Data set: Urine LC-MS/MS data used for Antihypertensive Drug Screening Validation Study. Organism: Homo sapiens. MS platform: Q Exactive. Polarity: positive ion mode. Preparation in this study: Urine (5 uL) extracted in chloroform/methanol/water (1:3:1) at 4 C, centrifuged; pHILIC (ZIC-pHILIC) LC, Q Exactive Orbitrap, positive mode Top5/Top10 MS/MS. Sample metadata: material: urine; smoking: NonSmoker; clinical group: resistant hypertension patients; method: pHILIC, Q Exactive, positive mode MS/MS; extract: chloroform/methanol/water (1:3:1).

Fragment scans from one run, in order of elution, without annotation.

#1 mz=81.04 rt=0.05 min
[54.034, 999]
[53.998, 303]

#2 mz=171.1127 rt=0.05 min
[171.113, 863]
[125.108, 999]
[108.080, 97]
[89.071, 134]
[84.081, 74]
[72.045, 313]
[57.057, 73]
[55.054, 80]

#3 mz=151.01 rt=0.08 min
[151.011, 223]
[127.996, 999]
[89.060, 128]
[64.927, 489]

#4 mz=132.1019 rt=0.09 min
[132.103, 418]
[114.091, 163]
[88.075, 999]
[72.080, 308]
[70.065, 361]
[66.966, 60]
[55.055, 54]

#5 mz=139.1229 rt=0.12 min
[139.123, 999]
[134.077, 37]
[111.091, 69]
[111.055, 59]
[98.096, 67]
[97.076, 74]
[70.065, 146]
[56.965, 78]

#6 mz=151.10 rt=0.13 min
[127.996, 999]
[123.965, 66]
[89.060, 88]
[64.928, 571]

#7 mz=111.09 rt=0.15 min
[111.092, 999]
[83.061, 149]
[70.065, 409]
[69.070, 401]
[55.055, 69]

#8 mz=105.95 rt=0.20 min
[91.816, 170]
[82.335, 194]
[74.096, 999]
[58.065, 270]

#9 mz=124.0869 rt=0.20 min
[124.087, 999]
[107.706, 50]
[83.061, 222]
[56.557, 45]
[54.483, 40]

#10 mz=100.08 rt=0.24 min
[83.085, 528]
[82.065, 255]
[58.029, 563]
[55.055, 999]

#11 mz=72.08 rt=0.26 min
[72.081, 999]
[66.745, 23]
[59.799, 23]
[59.183, 21]
[57.057, 101]
[55.055, 165]
[50.988, 22]

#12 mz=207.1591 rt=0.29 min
[165.113, 185]
[151.096, 110]
[148.087, 41]
[133.086, 184]
[124.087, 185]
[107.071, 103]
[101.096, 163]
[89.060, 999]
[83.086, 45]
[83.060, 118]
[57.070, 331]
[55.054, 128]

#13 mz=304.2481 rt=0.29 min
[199.168, 129]
[111.116, 999]
[69.070, 713]
[55.055, 94]
[53.003, 42]

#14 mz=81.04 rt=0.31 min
[54.034, 999]
[53.998, 316]

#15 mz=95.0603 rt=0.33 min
[95.060, 454]
[68.050, 42]
[54.034, 641]
[53.998, 999]

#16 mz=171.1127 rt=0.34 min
[171.113, 784]
[125.108, 999]
[89.071, 170]
[84.081, 43]
[72.045, 291]
[57.057, 95]
[55.055, 44]

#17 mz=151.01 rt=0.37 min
[151.011, 172]
[127.996, 999]
[123.965, 42]
[89.060, 67]
[64.927, 553]

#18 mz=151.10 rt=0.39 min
[127.996, 999]
[89.060, 176]
[64.927, 518]

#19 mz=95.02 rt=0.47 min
[68.050, 108]
[54.034, 769]
[53.998, 999]

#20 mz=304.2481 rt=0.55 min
[199.168, 136]
[111.116, 999]
[69.070, 754]
[55.054, 111]
[53.002, 44]

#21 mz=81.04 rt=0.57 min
[54.034, 999]
[53.998, 285]

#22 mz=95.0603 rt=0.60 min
[95.060, 508]
[68.050, 50]
[54.034, 760]
[53.998, 999]

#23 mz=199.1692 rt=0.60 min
[158.155, 66]
[111.116, 703]
[83.085, 46]
[69.070, 999]
[55.054, 188]
[53.003, 78]

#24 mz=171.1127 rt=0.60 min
[171.113, 771]
[125.108, 999]
[108.080, 75]
[89.071, 145]
[84.081, 92]
[72.045, 268]
[57.057, 92]
[55.055, 97]

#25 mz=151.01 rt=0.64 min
[151.011, 267]
[127.996, 999]
[123.964, 48]
[89.060, 189]
[64.928, 522]

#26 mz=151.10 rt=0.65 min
[127.996, 999]
[89.060, 90]
[64.928, 515]

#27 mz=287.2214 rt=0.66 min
[111.116, 999]
[69.070, 887]
[55.054, 129]
[53.002, 63]

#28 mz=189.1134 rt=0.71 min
[189.112, 574]
[148.087, 495]
[123.964, 57]
[107.060, 999]
[66.034, 390]
[64.927, 112]
[62.982, 201]

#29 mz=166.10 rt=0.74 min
[166.097, 148]
[124.087, 999]
[83.060, 131]
[73.064, 50]

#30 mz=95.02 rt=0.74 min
[68.050, 76]
[54.034, 587]
[53.998, 999]

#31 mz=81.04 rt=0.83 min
[54.034, 999]
[53.998, 304]

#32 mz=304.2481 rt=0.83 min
[199.169, 113]
[111.116, 999]
[69.070, 704]
[55.054, 112]
[53.003, 59]

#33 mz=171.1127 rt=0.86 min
[171.113, 687]
[125.108, 999]
[108.080, 65]
[89.071, 97]
[84.081, 68]
[83.086, 73]
[72.045, 251]
[57.057, 79]
[55.055, 130]

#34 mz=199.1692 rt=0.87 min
[158.155, 79]
[111.116, 905]
[83.085, 45]
[69.070, 999]
[55.054, 226]
[53.002, 71]

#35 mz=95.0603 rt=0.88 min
[95.060, 496]
[68.050, 75]
[54.034, 756]
[53.998, 999]

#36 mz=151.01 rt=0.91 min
[151.011, 240]
[127.996, 999]
[123.965, 66]
[109.985, 46]
[89.060, 51]
[64.927, 457]

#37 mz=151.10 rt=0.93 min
[127.996, 999]
[123.965, 50]
[109.065, 42]
[89.060, 81]
[64.927, 606]

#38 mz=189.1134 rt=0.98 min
[189.113, 797]
[148.087, 448]
[107.060, 999]
[89.103, 50]
[66.034, 380]
[64.927, 123]
[62.982, 231]

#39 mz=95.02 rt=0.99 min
[68.050, 42]
[54.034, 743]
[53.998, 999]

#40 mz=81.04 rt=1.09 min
[54.034, 999]
[53.998, 320]

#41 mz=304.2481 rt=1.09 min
[199.168, 128]
[111.116, 999]
[69.070, 681]
[55.055, 113]
[53.003, 63]

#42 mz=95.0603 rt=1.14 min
[95.060, 537]
[68.050, 79]
[54.034, 791]
[53.998, 999]

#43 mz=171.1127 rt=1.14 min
[171.113, 743]
[125.108, 999]
[108.080, 89]
[89.071, 121]
[84.081, 73]
[72.045, 281]
[57.057, 87]
[55.054, 72]

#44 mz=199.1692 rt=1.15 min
[158.155, 70]
[111.117, 652]
[69.070, 999]
[55.055, 164]
[53.003, 64]

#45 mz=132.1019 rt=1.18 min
[132.101, 552]
[114.091, 377]
[90.055, 81]
[88.075, 999]
[74.979, 68]
[72.080, 322]
[70.065, 657]
[62.093, 67]

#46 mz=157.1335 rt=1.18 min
[157.134, 40]
[114.091, 95]
[113.107, 999]
[96.081, 210]
[72.080, 75]
[70.065, 446]
[58.065, 64]

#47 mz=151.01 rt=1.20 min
[151.011, 217]
[127.996, 999]
[123.964, 75]
[99.881, 43]
[89.060, 259]
[81.922, 41]
[64.928, 635]

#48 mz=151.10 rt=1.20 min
[127.996, 999]
[124.905, 58]
[123.964, 87]
[111.029, 46]
[89.060, 122]
[82.938, 45]
[64.927, 491]

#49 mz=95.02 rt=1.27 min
[68.050, 87]
[54.034, 720]
[53.998, 999]

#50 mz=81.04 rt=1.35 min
[54.034, 999]
[53.998, 372]

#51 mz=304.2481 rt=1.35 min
[199.168, 116]
[111.117, 999]
[69.070, 770]
[55.054, 108]
[53.002, 44]
